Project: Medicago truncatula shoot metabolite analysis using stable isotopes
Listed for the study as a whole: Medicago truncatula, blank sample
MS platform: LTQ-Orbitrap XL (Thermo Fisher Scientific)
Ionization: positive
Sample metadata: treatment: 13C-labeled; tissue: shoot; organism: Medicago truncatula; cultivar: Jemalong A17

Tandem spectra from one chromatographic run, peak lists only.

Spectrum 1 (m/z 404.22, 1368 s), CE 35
m/z (Th)|I
386.04|100
385.16|34
341.38|24
368.23|12
371.27|12
395.22|9
240.13|8
359.30|8
258.14|8
257.33|7
349.98|7
353.37|7
372.31|6
367.10|5
343.21|5
323.35|5
147.06|5
358.40|4
387.26|4
239.11|4
322.51|3
297.39|3

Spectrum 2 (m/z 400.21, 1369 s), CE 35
m/z (Th)|I
383.05|100
384.05|55
255.06|15
365.01|14
382.38|14
237.11|13
256.13|13
238.16|10
146.98|9
366.07|7
347.12|7
129.03|4
254.33|4
348.11|3
338.17|3
236.48|3
339.26|2

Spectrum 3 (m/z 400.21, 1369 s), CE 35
m/z (Th)|I
383.15|100
382.01|28
237.11|11
365.12|10
255.07|8
392.29|6
346.89|6
356.18|6
355.14|5
233.14|5
384.55|5
232.25|5
338.38|4
236.25|4
364.51|4
368.54|4
357.25|3
129.10|3
147.16|3
337.15|3
391.36|3
369.34|2

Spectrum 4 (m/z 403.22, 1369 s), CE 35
m/z (Th)|I
385.16|100
384.40|35
257.03|16
239.14|15
367.19|11
366.39|6
147.10|6
371.25|5
383.63|5
349.16|5
238.28|5
340.29|5
339.08|4
357.24|4
359.16|4
341.27|3
386.41|3
255.79|3
358.21|3
370.39|3
394.14|2
129.09|2

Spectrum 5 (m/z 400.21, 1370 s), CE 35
m/z (Th)|I
382.06|100
381.25|33
254.02|18
236.22|13
363.69|10
346.22|7
232.28|6
364.42|6
235.52|5
367.24|5
354.35|4
337.31|4
390.76|4
231.07|4
146.96|4
355.25|4
129.32|4
368.30|4
217.92|4
338.20|3
384.28|3
233.25|3

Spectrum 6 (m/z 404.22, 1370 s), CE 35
m/z (Th)|I
386.19|100
385.53|36
341.24|28
359.21|18
368.09|15
371.29|15
258.10|11
358.20|10
372.32|10
387.17|10
240.31|9
257.15|8
342.43|6
323.11|5
360.20|5
394.60|5
357.35|4
379.69|4
266.69|4
350.48|3
387.84|3
146.91|3

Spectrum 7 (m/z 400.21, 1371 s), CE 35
m/z (Th)|I
382.98|100
384.06|45
255.05|14
237.03|14
365.14|9
256.02|9
238.08|8
146.94|6
366.08|6
347.11|5
129.04|4
348.10|4
339.31|3
338.23|2

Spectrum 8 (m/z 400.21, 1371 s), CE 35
m/z (Th)|I
383.17|100
382.53|76
233.30|18
254.96|15
237.16|14
368.27|14
232.22|13
347.22|13
356.23|13
365.01|11
355.13|11
391.64|9
338.38|7
384.34|7
357.21|6
236.11|6
146.97|6
129.05|5
364.04|5
369.28|4
400.54|4
312.47|4

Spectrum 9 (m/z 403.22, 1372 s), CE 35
m/z (Th)|I
385.08|100
384.30|26
257.07|15
239.18|15
367.09|10
349.02|6
146.96|5
366.26|5
238.27|4
128.82|4
256.08|4
358.16|4
340.32|4
371.25|2
357.21|2

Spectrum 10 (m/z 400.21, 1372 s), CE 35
m/z (Th)|I
381.99|100
381.21|23
364.00|15
236.07|15
254.00|14
232.23|11
355.18|9
345.89|8
146.94|6
231.13|6
367.38|5
337.25|5
368.28|5
354.17|5
129.11|5
356.29|4
390.91|4
234.97|4
301.33|4
383.09|3
338.39|3
311.15|3

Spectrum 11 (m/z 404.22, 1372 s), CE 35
m/z (Th)|I
386.08|100
359.15|22
341.32|21
371.25|13
240.24|10
349.91|9
372.29|8
395.12|7
387.31|7
368.20|7
315.16|5
323.33|5
342.22|5
389.25|5
257.59|5
357.59|4
324.77|4
388.29|4
258.22|4
351.26|4
220.17|3
375.93|3

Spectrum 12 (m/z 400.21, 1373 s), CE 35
m/z (Th)|I
383.00|100
384.06|39
255.03|15
237.00|14
365.14|11
238.05|9
256.07|6
147.02|6
347.00|5
366.06|5
129.06|5
348.11|4
339.19|3
338.14|2

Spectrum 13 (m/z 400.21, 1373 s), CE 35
m/z (Th)|I
383.02|100
382.13|29
365.08|12
356.25|11
237.11|11
233.22|11
368.22|8
355.48|8
232.21|7
255.11|7
338.32|6
357.31|6
346.76|5
369.33|5
364.14|5
354.62|5
147.12|4
254.29|4
384.94|4
367.10|4
337.17|4
235.99|3

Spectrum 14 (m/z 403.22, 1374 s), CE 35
m/z (Th)|I
385.16|100
384.39|66
367.08|21
239.13|20
358.15|15
257.17|13
370.27|10
371.31|9
348.56|8
383.55|7
357.13|6
238.10|6
366.08|6
359.17|6
256.19|6
339.17|5
314.05|5
128.95|4
393.47|4
340.23|4
147.19|4
349.19|3

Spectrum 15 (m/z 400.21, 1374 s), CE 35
m/z (Th)|I
382.05|100
381.32|31
364.18|18
355.18|17
236.10|16
254.05|15
232.20|10
354.18|9
356.25|7
346.16|6
147.10|6
380.44|5
337.23|4
377.31|4
368.21|4
367.22|4
252.96|4
363.40|4
231.17|4
390.50|4
311.20|4
391.27|3

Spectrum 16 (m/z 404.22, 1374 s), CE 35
m/z (Th)|I
386.13|100
359.22|30
371.30|25
385.16|22
341.37|18
372.27|16
395.38|13
358.33|11
368.27|11
240.05|9
370.41|8
258.00|7
367.56|6
360.20|6
394.53|6
384.51|5
387.07|5
239.06|5
388.04|5
357.34|5
315.32|4
349.98|4

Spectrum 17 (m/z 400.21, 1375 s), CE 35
m/z (Th)|I
383.06|100
384.11|50
237.10|12
255.06|12
238.13|10
365.10|10
256.14|10
366.04|7
347.01|7
147.01|6
348.04|4
129.08|4
357.21|3
339.16|3
338.21|2
356.27|2
236.26|2

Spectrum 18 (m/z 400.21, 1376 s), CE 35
m/z (Th)|I
383.12|100
382.31|54
356.23|21
255.09|15
365.10|15
236.98|13
368.22|12
355.29|11
346.98|10
357.29|9
338.10|5
147.06|5
233.18|5
391.61|5
392.40|4
129.07|4
369.14|4
384.26|4
312.12|3
337.15|3
364.37|3
367.15|3

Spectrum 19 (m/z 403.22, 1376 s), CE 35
m/z (Th)|I
385.13|100
384.34|51
358.19|36
370.26|33
239.00|21
367.18|14
371.36|14
369.32|13
257.14|11
357.30|10
383.31|10
359.23|8
348.59|8
394.23|7
238.07|7
368.22|7
147.00|6
386.06|6
386.99|6
339.22|6
340.30|5
388.31|5

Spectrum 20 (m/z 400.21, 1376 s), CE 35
m/z (Th)|I
382.05|100
381.29|20
355.18|18
236.10|17
345.91|12
364.08|11
354.48|10
254.15|10
367.34|9
356.25|7
337.28|6
147.03|6
253.27|6
235.18|5
391.45|5
311.33|4
232.39|4
363.41|4
368.36|3
338.20|3
390.19|3
129.07|3

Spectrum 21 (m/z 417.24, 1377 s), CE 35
m/z (Th)|I
401.29|100
402.04|78
374.28|55
386.16|50
387.17|31
375.40|31
400.53|29
373.28|19
383.97|18
355.12|17
331.17|12
328.09|11
356.27|10
368.19|10
256.03|9
337.23|9
378.35|8
330.16|8
328.93|7
395.87|6
372.61|6
410.02|6

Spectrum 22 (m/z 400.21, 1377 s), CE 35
m/z (Th)|I
382.92|100
384.03|74
237.00|18
254.94|14
238.06|13
256.12|11
365.16|10
147.01|8
366.08|8
357.19|8
348.01|7
356.12|6
369.28|6
385.15|5
346.95|5
358.29|5
339.27|4
129.18|4
370.22|4
364.43|4
338.35|3
368.22|3

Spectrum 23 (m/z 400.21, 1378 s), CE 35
m/z (Th)|I
383.08|100
382.37|33
356.20|29
254.99|19
237.21|15
368.25|14
365.27|11
357.24|9
369.33|8
392.52|8
347.14|7
367.23|7
355.12|6
364.53|6
391.65|6
385.11|5
236.38|5
147.12|5
338.24|5
384.11|4
313.15|4
366.07|4

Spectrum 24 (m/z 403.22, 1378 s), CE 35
m/z (Th)|I
385.19|100
384.36|62
370.25|41
358.19|29
371.20|19
366.96|15
239.12|15
386.24|11
350.14|11
357.28|10
257.21|10
368.03|9
369.26|8
238.15|8
340.32|7
359.15|7
393.63|6
352.38|6
314.14|6
394.54|6
339.47|5
388.16|5

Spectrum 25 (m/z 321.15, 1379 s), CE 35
m/z (Th)|I
182.08|100
303.08|25
301.99|3
164.07|3
292.33|3

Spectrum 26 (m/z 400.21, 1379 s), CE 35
m/z (Th)|I
382.13|100
381.42|28
355.18|28
254.15|19
367.22|18
236.22|17
363.92|15
368.35|14
337.30|14
383.30|13
356.24|10
364.99|9
246.32|9
354.26|8
346.08|7
380.08|7
235.47|7
390.70|7
391.42|6
372.34|6
312.22|5
349.40|5

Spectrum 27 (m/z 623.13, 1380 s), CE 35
m/z (Th)|I
271.18|100
447.12|19
272.23|15
448.15|7

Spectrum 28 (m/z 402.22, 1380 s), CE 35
m/z (Th)|I
384.10|100
369.33|22
357.31|20
383.29|19
339.37|14
256.14|13
366.29|12
238.03|11
367.09|11
392.67|10
370.38|10
356.39|10
365.68|8
358.32|8
237.12|8
349.19|7
368.30|6
385.20|5
387.44|5
352.30|5
348.10|5
386.05|5

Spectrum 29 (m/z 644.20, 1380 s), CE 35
m/z (Th)|I
284.23|100
283.20|80
285.17|45
282.28|45
464.24|26
465.22|26
466.28|8
286.24|7
281.37|5
628.33|4
463.21|3
455.33|2

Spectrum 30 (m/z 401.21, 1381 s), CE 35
m/z (Th)|I
383.17|100
356.19|23
368.33|21
382.45|20
366.07|16
254.97|15
364.98|14
384.22|13
237.17|12
346.99|11
369.29|10
392.39|9
357.28|9
246.91|7
310.41|7
391.64|7
385.33|7
147.01|7
355.21|6
338.23|6
247.69|6
347.91|6

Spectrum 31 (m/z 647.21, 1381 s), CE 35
m/z (Th)|I
284.20|100
285.23|80
283.24|54
465.28|29
466.25|21
286.25|19
467.34|6
615.26|6
629.39|6
282.46|5
464.35|3
601.29|2
602.40|2
628.52|2

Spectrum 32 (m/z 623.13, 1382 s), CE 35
m/z (Th)|I
271.07|100
447.15|19
272.14|14
448.28|6
605.26|4
604.33|4
603.33|3
273.15|2
577.30|2
578.40|2

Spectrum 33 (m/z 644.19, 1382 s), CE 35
m/z (Th)|I
284.20|100
283.16|86
285.20|44
282.22|39
464.26|28
465.20|26
466.30|11
286.23|7
628.44|7
627.69|5
614.28|4
613.33|3
601.43|3
599.61|3
600.83|3
281.16|2
467.36|2
376.22|2

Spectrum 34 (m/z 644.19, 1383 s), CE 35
m/z (Th)|I
283.22|100
284.14|67
282.20|60
464.30|27
281.25|25
285.23|22
463.31|21
627.35|15
465.23|12
600.23|5
599.29|5
286.26|5
601.50|5
613.45|4
469.14|3
626.29|3
466.19|3
301.25|2
609.44|2
628.39|2

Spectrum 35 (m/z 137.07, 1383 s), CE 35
m/z (Th)|I
89.96|100
120.08|9
95.04|9
81.08|7
109.01|5
118.94|5
90.97|4

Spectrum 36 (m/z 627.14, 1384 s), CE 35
m/z (Th)|I
271.12|100
273.20|27
272.17|26
453.23|13
274.21|9
611.31|8
282.22|7
447.16|7
450.20|6
281.28|5
275.26|5
451.21|5
610.39|5
452.21|5
448.17|4
283.30|3
449.29|3
596.25|3
277.37|3
593.36|2
284.30|2
280.16|2

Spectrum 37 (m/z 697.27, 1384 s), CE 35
m/z (Th)|I
662.33|100
661.73|29
679.27|28
665.27|26
678.39|26
677.42|24
664.26|22
663.34|17
680.32|13
345.14|9
538.34|8
650.34|7
557.36|7
528.30|7
651.35|7
666.33|7
556.36|6
536.23|6
539.43|5
647.28|5
652.29|5
540.46|5

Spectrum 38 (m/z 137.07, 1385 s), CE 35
m/z (Th)|I
90.06|100
95.00|8
120.00|6
81.04|5
119.03|5
90.98|4
109.07|4
125.00|3

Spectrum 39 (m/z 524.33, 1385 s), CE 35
m/z (Th)|I
494.24|100
389.16|40
493.26|33
390.12|31
508.31|23
222.19|23
223.23|16
221.10|15
481.23|14
391.11|14
388.27|12
204.21|7
395.21|7
364.38|7
186.22|6
482.28|6
480.09|5
224.18|4
413.27|4
203.10|3
352.98|3
498.05|3

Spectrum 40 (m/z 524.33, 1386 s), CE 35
m/z (Th)|I
388.14|100
389.11|86
493.23|62
492.26|58
221.23|52
222.23|46
507.31|38
390.25|26
223.31|23
387.15|21
491.50|20
220.29|19
506.37|17
480.39|16
203.21|12
515.58|10
202.20|9
204.25|7
205.20|7
335.45|7
479.48|6
185.27|6

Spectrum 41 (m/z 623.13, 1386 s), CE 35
m/z (Th)|I
271.15|100
447.21|26
605.34|6
577.22|4
604.55|4
560.38|3
590.87|3
559.40|2
589.19|2

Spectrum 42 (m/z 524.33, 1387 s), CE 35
m/z (Th)|I
389.14|100
388.28|64
390.04|60
222.21|45
221.18|34
223.16|30
494.32|21
493.52|14
391.07|13
495.26|13
220.14|10
204.19|10
387.55|8
203.15|8
224.27|7
185.45|6
507.05|6
480.29|6
205.24|6
358.24|5
507.98|5
186.38|5

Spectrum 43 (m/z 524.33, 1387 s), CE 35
m/z (Th)|I
388.09|100
389.06|78
222.19|50
492.24|47
221.20|46
493.25|35
387.07|31
390.07|27
220.26|24
507.21|23
223.22|23
480.38|18
203.21|15
491.30|13
204.18|9
202.22|9
479.29|9
506.49|9
186.32|7
185.30|7
481.47|7
205.27|6

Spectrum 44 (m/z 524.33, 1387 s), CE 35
m/z (Th)|I
388.09|100
387.15|86
221.22|64
389.18|52
492.27|44
220.19|37
222.29|32
506.26|28
491.18|26
219.31|19
203.17|16
386.14|14
479.39|14
390.11|11
514.59|10
223.31|10
185.30|8
478.12|8
202.18|7
204.21|7
505.22|7
480.32|6

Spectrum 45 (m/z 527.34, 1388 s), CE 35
m/z (Th)|I
390.09|100
495.19|85
494.26|73
389.30|61
391.12|52
222.20|47
223.17|42
395.33|29
509.34|21
482.29|18
508.45|16
224.31|16
205.12|13
481.19|13
493.25|12
221.16|11
204.03|9
510.56|8
396.40|8
275.10|8
518.31|8
187.29|7

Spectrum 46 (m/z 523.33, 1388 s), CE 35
m/z (Th)|I
387.09|100
386.10|77
491.33|74
388.12|73
505.31|62
220.12|57
221.22|51
490.27|40
219.13|32
222.28|28
478.37|25
389.20|24
514.17|21
202.20|18
218.24|16
223.22|15
204.19|13
185.21|13
203.23|13
385.07|11
224.31|10
479.31|10

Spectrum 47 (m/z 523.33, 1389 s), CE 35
m/z (Th)|I
388.13|100
389.14|94
387.26|62
222.23|48
221.25|44
390.14|35
220.44|31
223.16|23
494.20|18
203.25|12
204.34|11
506.31|8
492.28|8
386.48|7
493.23|7
186.21|7
185.31|7
507.18|6
358.20|6
202.26|6
395.40|5
224.30|5

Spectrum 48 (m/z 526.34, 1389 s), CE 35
m/z (Th)|I
389.16|100
494.29|97
390.12|68
222.23|57
388.37|45
221.23|43
223.21|37
493.46|32
508.38|30
395.25|19
391.06|17
481.27|17
507.38|16
204.18|15
203.28|9
480.32|9
186.39|8
205.14|8
509.47|7
224.27|7
492.44|6
387.30|6

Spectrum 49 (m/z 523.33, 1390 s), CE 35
m/z (Th)|I
387.15|100
388.13|96
221.19|62
222.17|47
389.18|42
220.16|37
506.22|33
492.17|33
385.83|21
491.22|19
223.13|17
479.45|17
203.25|15
505.30|13
202.24|12
184.28|12
219.09|10
478.43|9
185.36|8
461.32|8
186.18|7
507.10|7

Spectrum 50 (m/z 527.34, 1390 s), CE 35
m/z (Th)|I
390.03|100
495.29|86
223.20|58
391.14|50
388.99|45
222.32|43
494.19|40
509.32|34
395.35|26
482.29|19
224.24|14
481.35|13
508.34|13
187.18|10
205.26|10
204.33|9
483.36|9
221.30|9
392.28|9
493.57|9
275.22|7
518.19|6

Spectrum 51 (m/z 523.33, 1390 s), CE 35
m/z (Th)|I
387.12|100
386.27|75
388.01|70
220.18|53
221.25|51
505.36|49
490.10|43
222.26|40
491.35|32
219.15|32
478.30|30
385.63|18
389.12|16
476.91|16
479.30|14
371.37|12
184.24|12
504.58|11
391.21|11
185.15|10
472.66|9
204.20|9

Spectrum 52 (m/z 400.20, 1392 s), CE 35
m/z (Th)|I
382.24|100
145.03|75
381.29|59
390.59|43
355.19|40
354.38|36
383.47|25
367.26|22
311.14|21
337.30|20
356.23|18
391.42|17
368.26|14
353.53|14
126.94|13
364.31|13
215.24|12
255.11|12
232.21|11
338.17|11
340.08|10
366.26|10

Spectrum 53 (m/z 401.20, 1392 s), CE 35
m/z (Th)|I
383.19|100
144.92|44
382.14|33
356.19|24
355.28|22
391.48|20
369.27|19
368.22|18
339.34|15
385.07|11
350.55|11
392.52|10
365.32|10
338.23|9
367.02|9
257.09|8
272.36|8
317.42|8
311.19|8
127.04|8
384.11|7
146.00|7

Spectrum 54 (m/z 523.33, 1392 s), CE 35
m/z (Th)|I
389.13|100
388.06|97
507.40|53
222.17|44
221.24|39
480.30|35
493.29|32
223.26|26
492.19|26
506.76|22
390.12|21
219.98|18
508.28|15
204.25|14
479.10|14
203.25|12
489.27|10
185.23|9
516.37|8
481.44|7
357.30|7
269.25|6

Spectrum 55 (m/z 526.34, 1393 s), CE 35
m/z (Th)|I
494.32|100
389.17|35
508.22|31
390.19|24
481.33|15
222.21|15
493.27|12
221.21|10
395.27|9
223.24|8
388.43|7
509.31|7
480.21|7
482.39|6
490.15|5
517.19|5
273.21|4
391.22|4
507.04|4
362.40|3
224.30|3
274.35|3

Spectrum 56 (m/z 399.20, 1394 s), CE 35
m/z (Th)|I
145.00|100
383.31|19
127.06|18
382.21|18
381.35|13
256.15|10
355.20|8
146.04|6
255.27|6
391.40|6
384.26|6
369.31|5
338.24|5
390.69|5
356.20|5
392.35|5
367.45|5
370.34|4
233.18|4
368.32|4
354.04|4
337.10|4

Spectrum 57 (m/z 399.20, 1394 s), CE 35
m/z (Th)|I
145.05|100
381.36|89
382.22|65
355.26|32
367.30|29
337.35|26
368.29|25
390.57|24
127.11|18
363.36|17
364.26|17
354.28|17
256.19|16
366.22|15
309.46|14
382.98|13
233.25|12
310.80|12
391.44|11
371.34|11
388.33|11
370.62|10

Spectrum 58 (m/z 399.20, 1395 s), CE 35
m/z (Th)|I
381.19|100
145.00|50
353.28|36
363.26|30
380.42|29
354.22|24
389.72|24
382.37|15
366.33|15
126.94|14
335.33|12
390.74|11
300.48|10
274.52|10
367.29|9
376.11|9
254.23|8
308.31|7
309.33|7
356.29|7
355.22|7
368.60|7

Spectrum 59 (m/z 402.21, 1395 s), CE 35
m/z (Th)|I
384.26|100
392.85|44
383.53|39
357.22|32
339.25|32
370.25|29
144.98|29
369.24|24
385.17|20
356.24|15
321.42|14
255.94|13
338.30|12
257.32|11
358.19|11
340.30|11
234.29|10
145.99|10
258.10|10
378.97|10
355.39|9
218.23|9

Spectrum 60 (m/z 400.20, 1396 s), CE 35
m/z (Th)|I
382.22|100
381.21|71
145.11|70
383.30|54
354.29|46
355.32|41
390.48|37
364.16|31
384.38|23
391.38|21
256.09|21
363.11|21
316.67|20
233.15|19
368.48|19
337.25|16
367.44|15
254.17|14
379.21|14
339.25|13
338.31|13
299.27|12

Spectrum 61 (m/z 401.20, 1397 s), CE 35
m/z (Th)|I
383.14|100
382.12|49
384.52|35
145.04|31
391.49|29
355.26|27
392.60|16
369.32|15
356.18|15
365.17|15
338.10|13
378.14|11
329.91|11
368.21|11
347.02|10
233.29|9
257.24|9
354.51|8
372.87|8
327.59|8
310.20|8
339.07|8

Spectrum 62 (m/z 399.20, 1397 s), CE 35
m/z (Th)|I
353.27|100
381.17|82
363.27|37
354.33|35
145.09|32
389.60|26
380.39|22
382.99|21
390.40|16
382.12|15
367.24|15
309.26|13
344.93|11
335.14|10
336.09|10
362.25|9
255.10|9
127.15|8
231.24|8
299.18|7
387.09|7
355.28|7

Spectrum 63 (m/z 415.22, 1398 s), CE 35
m/z (Th)|I
399.23|100
372.21|80
400.07|74
343.98|50
373.29|46
371.13|44
384.22|35
325.79|27
385.28|26
408.10|26
355.10|25
356.19|23
381.43|17
382.17|16
313.31|14
288.48|12
400.91|11
370.31|9
353.51|9
343.37|9
374.50|9
394.04|8
